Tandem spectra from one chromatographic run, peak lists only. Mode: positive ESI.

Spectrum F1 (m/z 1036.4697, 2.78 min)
above 20% of base peak: 895.4787, 983.5147, 984.5234, 987.4975, 1036.4741
below 20%: 201.1236, 252.1326, 368.1410, 385.7072, 465.1126, 528.2839, 770.3966, 771.3984, 825.4409, 985.5265, 988.9704, 992.4642, 1015.2890

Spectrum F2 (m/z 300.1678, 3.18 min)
above 20% of base peak: 130.0648
below 20%: 90.9008, 102.9696, 131.0635, 134.9182, 145.0718, 160.0978, 172.0560, 173.9893, 178.9962, 210.9639, 227.0852, 228.9113, 234.9359, 250.9432, 254.0758, 255.9529, 265.1095

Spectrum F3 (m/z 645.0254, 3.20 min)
above 20% of base peak: 82.9439, 86.0968, 187.1430, 215.1448, 227.1370, 263.1077, 272.1002, 314.1947, 321.1356, 385.7017, 458.6516, 482.7390, 498.1184, 520.9829, 533.4951, 535.7765, 587.7758, 609.2941

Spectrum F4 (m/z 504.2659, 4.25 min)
above 20% of base peak: 486.2592, 504.2639
below 20%: 185.0904, 192.9367, 194.9264, 213.9286, 215.0990, 276.9694, 338.1991, 346.1550, 351.8834, 363.1664, 396.2130, 450.0642, 460.2719, 487.2783, 497.2498, 501.1808

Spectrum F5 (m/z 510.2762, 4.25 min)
above 20% of base peak: 510.2786
below 20%: 184.9824, 188.9275, 206.9264, 223.0705, 230.1574, 256.1268, 294.7740, 295.2382, 321.2370, 355.9732, 370.8724, 370.9246, 372.9517, 380.1771, 411.2515, 456.2223, 508.2542

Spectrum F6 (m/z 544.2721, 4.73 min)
above 20% of base peak: 544.2717
below 20%: 82.9469, 186.1743, 254.9084, 267.0801, 340.8682, 405.8572, 423.0914, 441.1831, 441.9230, 450.8380, 454.8103, 461.7886, 484.2846, 494.0008, 527.2419

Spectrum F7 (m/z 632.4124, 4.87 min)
above 20% of base peak: 355.2633, 356.2663, 465.2504
below 20%: 337.2567, 373.2742, 374.2751, 431.2763, 447.2416, 466.2600, 483.2648

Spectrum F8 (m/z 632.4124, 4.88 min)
above 20% of base peak: 355.2631, 356.2638, 465.2542
below 20%: 357.2691, 373.2741, 374.2776, 431.2755, 447.2436, 466.2535, 483.2631

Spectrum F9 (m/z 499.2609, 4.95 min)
above 20% of base peak: 453.2586, 454.2606
below 20%: 180.0718, 355.2723, 430.2423, 435.2468, 447.2332, 451.2365, 465.2496, 471.2641, 487.2715

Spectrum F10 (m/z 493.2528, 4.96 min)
above 20% of base peak: 411.2178, 429.2342, 431.2781, 447.2421, 448.2419, 465.2530, 466.2553, 483.2629
below 20%: 82.9439, 393.1878, 430.2278, 432.2899, 447.7569, 449.2529, 453.2600, 456.2458, 457.2663, 467.2608

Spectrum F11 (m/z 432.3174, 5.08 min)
above 20% of base peak: 95.0861, 126.0648, 161.1317, 178.0519, 201.1591, 215.1776, 224.0580, 229.1956, 233.9513, 257.1895, 258.9162, 262.1472, 295.2045, 313.2790, 339.2746, 347.0656, 414.2901, 430.0937

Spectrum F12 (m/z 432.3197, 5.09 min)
above 20% of base peak: 76.0387, 93.0672, 104.0621, 110.1023, 112.1087, 150.9440, 158.9695, 225.0267, 238.1695, 300.9236, 311.2604, 321.2461, 339.2470, 340.2815, 355.1611, 372.1536, 410.1579, 414.3008

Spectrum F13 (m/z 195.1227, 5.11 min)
above 20% of base peak: 107.0483, 135.0431
below 20%: 79.0504, 82.0649, 84.9378, 96.9599, 118.0411, 120.0832, 133.1029, 134.0777, 135.0889, 136.0447, 137.0432, 140.9468, 150.0032, 160.9239, 167.0788, 180.1232

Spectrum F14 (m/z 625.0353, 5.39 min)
above 20% of base peak: 622.0292
below 20%: 477.9884, 540.0059, 558.0184, 623.0319

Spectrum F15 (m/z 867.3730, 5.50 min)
above 20% of base peak: 453.1676
below 20%: 120.0830, 129.1051, 187.1438, 217.1391, 226.9496, 249.1268, 313.1676, 426.2775, 437.1980, 454.1724, 455.1719, 462.7867, 558.2365, 606.7677, 658.7891, 710.6111, 851.9485

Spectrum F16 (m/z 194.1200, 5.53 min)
above 20% of base peak: 107.0483, 135.0435
below 20%: 95.0456, 105.0725, 109.0551, 124.0052, 132.9323, 133.0649, 136.0462, 142.0763, 148.0322, 152.0864, 179.0800, 194.1176

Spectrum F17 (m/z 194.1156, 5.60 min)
above 20% of base peak: 107.0473, 135.0432
below 20%: 78.0421, 80.0475, 97.9923, 99.0429, 105.0724, 109.0543, 119.0720, 131.0020, 131.0581, 136.0467, 138.0953, 146.0574, 148.0406, 150.0626

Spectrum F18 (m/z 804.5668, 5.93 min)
above 20% of base peak: 415.2818
below 20%: 357.2791, 416.2856, 433.2916

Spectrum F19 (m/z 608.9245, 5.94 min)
above 20% of base peak: 357.2791, 358.2828, 449.2585, 467.2703
below 20%: 149.1297, 261.1849, 339.2737, 359.2831, 394.2667, 403.2682, 412.2701, 431.2493, 450.2619

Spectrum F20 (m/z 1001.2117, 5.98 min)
above 20% of base peak: 608.4206, 608.9214, 609.4227
below 20%: 357.2761, 358.2842, 599.4066, 609.9224, 610.4185, 823.5367

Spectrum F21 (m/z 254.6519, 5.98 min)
above 20% of base peak: 170.0794, 184.0934, 189.1049, 193.0993, 197.1024, 216.1261, 225.1310, 234.1375
below 20%: 95.0857, 135.1157, 144.0635, 152.0680, 161.0714, 177.0842, 198.1143, 217.0699, 221.0868, 229.0738

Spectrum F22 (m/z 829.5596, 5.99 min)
above 20% of base peak: 437.2642, 438.2668
below 20%: 184.0708, 415.2840, 437.1910, 438.1938, 439.2696, 829.5529

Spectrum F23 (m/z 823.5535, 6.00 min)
above 20% of base peak: 431.2563, 437.1982, 437.2661, 449.2573, 467.2724, 627.3995
below 20%: 358.2891, 415.2726, 416.2864, 432.2515, 450.2611, 468.2627, 471.1489, 591.8817, 610.3827, 618.3881, 618.8922, 627.8943

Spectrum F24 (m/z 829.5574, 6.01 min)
above 20% of base peak: 437.2648, 438.2659
below 20%: 184.0760, 415.2881, 437.1936, 438.1924, 455.2741, 829.5572

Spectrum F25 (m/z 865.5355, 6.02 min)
above 20% of base peak: 437.2610, 473.2417, 474.2401, 475.2436
below 20%: 80.9478, 120.0774, 207.0359, 213.0614, 226.9488, 230.1281, 327.2044, 411.1934, 438.2636, 473.3232, 476.2340, 625.2812, 633.1749, 845.5194

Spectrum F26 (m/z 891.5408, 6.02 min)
above 20% of base peak: 437.2592, 497.2152, 845.5211, 846.5266
below 20%: 187.1140, 217.0845, 226.9636, 312.2320, 352.9224, 438.2662, 495.1872, 495.2290, 496.2405, 500.2572, 501.2577, 615.2396, 847.5714, 851.5375

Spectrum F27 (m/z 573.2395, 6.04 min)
above 20% of base peak: 437.2661, 438.2638
below 20%: 175.1495, 183.0866, 192.7863, 256.9937, 357.2757, 361.0912, 416.9731, 451.2716, 489.2853, 505.2484, 505.5029, 506.2557, 513.1506, 513.2432, 543.1339, 547.2466

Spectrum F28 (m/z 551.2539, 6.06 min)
above 20% of base peak: 437.2622, 438.2738, 505.2484
below 20%: 128.9522, 158.9622, 165.0467, 194.9404, 328.8825, 368.8776, 411.2425, 415.2737, 429.2059, 432.2434, 439.2619, 455.2692, 458.3367, 467.2646, 510.2079

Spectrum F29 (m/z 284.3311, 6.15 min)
above 20% of base peak: 284.3343
below 20%: 117.0713, 157.9745, 227.0567, 249.9133, 258.9285, 267.1225, 282.2816

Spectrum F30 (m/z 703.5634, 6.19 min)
above 20% of base peak: 184.0728, 185.0740, 226.9529
below 20%: 80.9459, 132.9863, 158.9615, 226.8984, 243.9414, 285.0110, 288.9274, 294.9409, 393.1971, 416.2009, 468.9456, 496.2428, 502.9070, 644.0018, 645.0161

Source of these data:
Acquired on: maXis
Time: 72 h anaerobic incubation
Run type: medium control
Medium: fecal culture medium with bile salts
Strain: Lactobacillus jensenii EX849587VC03
Extract: methanol
Method: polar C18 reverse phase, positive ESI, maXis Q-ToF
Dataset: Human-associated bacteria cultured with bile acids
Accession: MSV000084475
